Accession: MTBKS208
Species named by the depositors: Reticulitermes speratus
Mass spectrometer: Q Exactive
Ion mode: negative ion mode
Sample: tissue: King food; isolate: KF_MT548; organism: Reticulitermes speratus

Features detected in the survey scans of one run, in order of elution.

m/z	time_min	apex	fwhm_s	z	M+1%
582.751	43.98	4.6e4	8	-	-
479.745	43.98	4.1e4	14	-	-
551.847	43.98	3.9e4	10	-	-
668.712	43.98	3.7e4	10	-	-
504.782	43.98	3.6e4	14	-	-
514.840	43.98	3.5e4	14	-	-
420.843	43.98	3.4e4	12	-	-
515.790	43.98	3.2e4	10	-	-
660.714	43.98	2.9e4	14	-	-
504.804	43.98	2.4e4	13	-	-
390.872	43.98	2.4e4	15	-	-
666.714	43.98	1.7e4	10	-	-
257.920	43.98	1.6e4	13	-	-
720.725	43.98	1.6e4	10	-	-
409.870	43.98	1.6e4	17	-	-
664.750	43.98	1.4e4	13	-	-
273.894	43.98	1.3e4	17	-	-
350.860	43.98	1.3e4	16	-	-
483.819	43.98	1.3e4	72	-	-
391.874	43.98	1.1e4	14	-	-
233.149	43.98	1.0e4	10	-	-
313.970	43.98	9.7e3	17	-	-
580.791	43.98	9.0e3	27	-	-
519.859	43.98	8.0e3	47	-	-
426.841	44.01	2.5e4	15	-	-
349.901	44.01	1.8e4	96	-	-
575.794	44.01	8.6e3	15	-	-
758.681	44.01	8.2e3	15	-	-
753.748	44.04	8.6e3	16	-	-
788.773	44.04	8.4e3	22	-	-
535.812	44.09	1.1e4	71	-	-
722.785	44.13	8.0e3	26	-	-
533.779	44.18	3.1e4	6	-	-
742.707	44.18	9.4e3	35	-	-
392.925	44.25	9.3e3	41	-	-
507.800	44.30	7.8e4	16	-	-
509.800	44.30	6.4e4	8	1	24
623.753	44.30	6.3e4	9	-	-
529.806	44.30	5.8e4	12	-	-
537.795	44.30	5.7e4	19	-	-
652.740	44.30	5.5e4	9	-	-
467.788	44.30	5.5e4	9	-	-
463.771	44.30	5.3e4	16	-	-
566.776	44.30	5.0e4	12	-	-
595.758	44.30	4.7e4	9	-	-
586.746	44.30	4.7e4	16	-	-
650.738	44.30	4.6e4	16	-	-
656.719	44.30	4.1e4	16	-	-
570.772	44.30	4.1e4	16	-	-
348.861	44.30	4.0e4	13	-	-
537.772	44.30	3.9e4	12	-	-
549.752	44.30	3.9e4	9	-	-
483.836	44.30	3.8e4	16	1	22
420.843	44.30	3.6e4	8	-	-
515.791	44.30	3.5e4	12	-	-
571.889	44.30	2.9e4	16	-	-
366.908	44.30	2.8e4	8	-	-
654.734	44.30	2.7e4	9	-	-
390.872	44.30	2.1e4	19	-	-
441.789	44.30	2.1e4	16	-	-
436.817	44.30	2.0e4	12	-	-
257.920	44.30	1.7e4	8	-	-
504.805	44.30	1.7e4	12	-	-
535.778	44.30	1.1e4	9	-	-
367.886	44.30	1.1e4	30	-	-
269.141	44.30	9.9e3	126	-	-
310.995	44.30	9.5e3	55	-	-
249.965	44.30	9.1e3	98	-	-
535.796	44.34	4.2e4	16	-	-
533.778	44.34	4.1e4	9	-	-
621.734	44.34	2.8e4	12	-	-
417.902	44.34	1.7e4	190	-	-
341.882	44.34	1.3e4	12	-	-
444.816	44.34	1.2e4	25	-	-
409.870	44.34	1.2e4	12	-	-
437.860	44.34	1.1e4	67	-	-
591.767	44.34	1.1e4	21	-	-
417.889	44.34	1.1e4	89	-	-
442.816	44.34	1.1e4	17	-	-
335.893	44.34	1.0e4	17	-	-
235.918	44.34	8.2e3	9	-	-
422.831	44.37	2.7e4	148	-	-
390.883	44.37	9.7e3	165	-	-
357.857	44.44	8.5e3	65	-	-
451.849	44.53	9.5e3	75	-	-
438.804	44.56	2.0e4	90	-	-
270.964	44.56	9.0e3	60	-	-
506.792	44.59	2.4e4	71	-	-
542.833	44.64	8.8e3	43	-	-
549.787	44.67	1.9e4	205	-	-
642.769	44.67	1.7e4	73	-	-
788.774	44.67	1.0e4	49	-	-
728.730	44.67	8.7e3	13	-	-
838.695	44.67	8.3e3	25	-	-
480.855	44.67	8.1e3	50	-	-
324.892	44.70	9.8e3	116	-	-
507.809	44.70	8.4e3	23	-	-
553.746	44.78	8.0e4	18	-	-
352.856	44.78	7.6e4	9	-	-
507.800	44.78	5.1e4	13	-	-
537.772	44.78	4.3e4	16	-	-
537.796	44.78	3.8e4	7	-	-
570.771	44.78	2.6e4	14	-	-
366.907	44.78	2.3e4	15	-	-
536.796	44.78	1.9e4	11	-	-
350.860	44.78	1.3e4	11	-	-
520.779	44.78	1.0e4	15	-	-
348.861	44.81	2.3e4	14	-	-
436.817	44.81	1.8e4	13	-	-
656.719	44.84	2.1e4	11	-	-
754.733	44.84	1.2e4	69	-	-
654.733	44.84	1.1e4	10	-	-
852.671	44.84	9.6e3	26	-	-
560.804	44.84	9.3e3	121	-	-
504.082	44.84	9.2e3	16	-	-
904.683	44.84	8.2e3	35	-	-
409.959	44.84	8.2e3	25	-	-
728.730	44.91	8.1e3	9	-	-
485.891	44.96	9.7e3	78	-	-
397.836	44.99	1.7e4	76	-	-
523.783	44.99	8.7e3	65	-	-
270.881	45.02	3.2e4	745	-	-
254.907	45.04	3.2e4	659	-	-
639.764	45.04	1.1e4	45	-	-
524.764	45.04	1.0e4	44	-	-
472.855	45.04	1.0e4	45	-	-
550.769	45.04	8.9e3	101	-	-
710.757	45.04	8.3e3	48	-	-
744.705	45.04	8.3e3	36	-	-
519.837	45.04	8.0e3	57	-	-
584.750	45.08	7.8e4	10	-	-
465.790	45.08	6.3e4	9	-	-
352.855	45.08	6.2e4	10	-	-
535.796	45.08	5.8e4	11	-	-
509.800	45.08	4.7e4	8	1	28
568.776	45.08	4.5e4	10	-	-
566.776	45.08	3.0e4	7	-	-
537.772	45.08	3.0e4	8	-	-
570.772	45.08	2.2e4	10	-	-
420.843	45.08	2.1e4	10	-	-
366.907	45.08	1.9e4	10	-	-
390.872	45.08	1.6e4	13	-	-
522.767	45.08	1.5e4	35	-	-
416.849	45.08	1.5e4	8	-	-
593.767	45.08	8.3e3	25	-	-
574.781	45.12	2.4e4	34	-	-
590.754	45.12	1.5e4	36	-	-
660.741	45.12	1.5e4	13	-	-
466.806	45.12	1.3e4	38	-	-
674.716	45.12	1.2e4	12	-	-
742.705	45.12	1.2e4	11	-	-
501.849	45.12	9.9e3	19	-	-
822.720	45.12	8.8e3	34	-	-
535.812	45.12	8.8e3	64	-	-
530.867	45.12	8.5e3	18	-	-
644.767	45.12	8.4e3	40	-	-
585.827	45.18	1.5e4	56	-	-
256.904	45.21	1.3e4	106	-	-
476.842	45.21	8.6e3	112	-	-
507.809	45.30	8.2e3	36	-	-
340.866	45.32	1.6e4	179	-	-
272.878	45.38	1.6e4	466	-	-
768.709	45.44	1.3e4	18	-	-
606.729	45.44	9.4e3	9	-	-
369.872	45.44	9.1e3	9	-	-
242.940	45.47	8.5e3	15	-	-
553.746	45.53	6.7e4	22	-	-
537.772	45.53	3.4e4	22	-	-
555.842	45.53	3.3e4	12	-	-
529.806	45.53	3.3e4	19	-	-
515.790	45.53	3.2e4	10	-	-
652.739	45.53	2.5e4	12	-	-
483.836	45.53	2.4e4	10	-	-
637.708	45.53	2.4e4	12	-	-
348.861	45.53	2.3e4	10	-	-
463.771	45.53	2.2e4	21	-	-
586.746	45.53	2.2e4	21	-	-
479.745	45.53	2.1e4	24	-	-
366.907	45.53	1.9e4	13	-	-
395.783	45.53	1.5e4	21	-	-
517.777	45.53	1.3e4	17	-	-
660.714	45.53	1.3e4	19	-	-
705.696	45.53	1.1e4	22	-	-
466.791	45.53	1.1e4	12	-	-
621.734	45.57	2.4e4	22	-	-
566.777	45.57	2.2e4	22	-	-
390.872	45.57	2.2e4	25	-	-
441.789	45.57	1.3e4	12	-	-
510.803	45.57	1.2e4	22	-	-
536.796	45.57	1.2e4	21	-	-
636.763	45.57	1.2e4	21	-	-
352.856	45.72	6.7e4	22	-	-
465.790	45.72	5.2e4	22	-	-
535.795	45.72	4.0e4	7	-	-
595.758	45.72	3.3e4	21	-	-
436.817	45.72	2.1e4	9	-	-
541.791	45.72	2.1e4	5	-	-
543.785	45.72	2.1e4	21	-	-
689.722	45.72	1.2e4	21	-	-
508.803	45.72	1.0e4	13	-	-
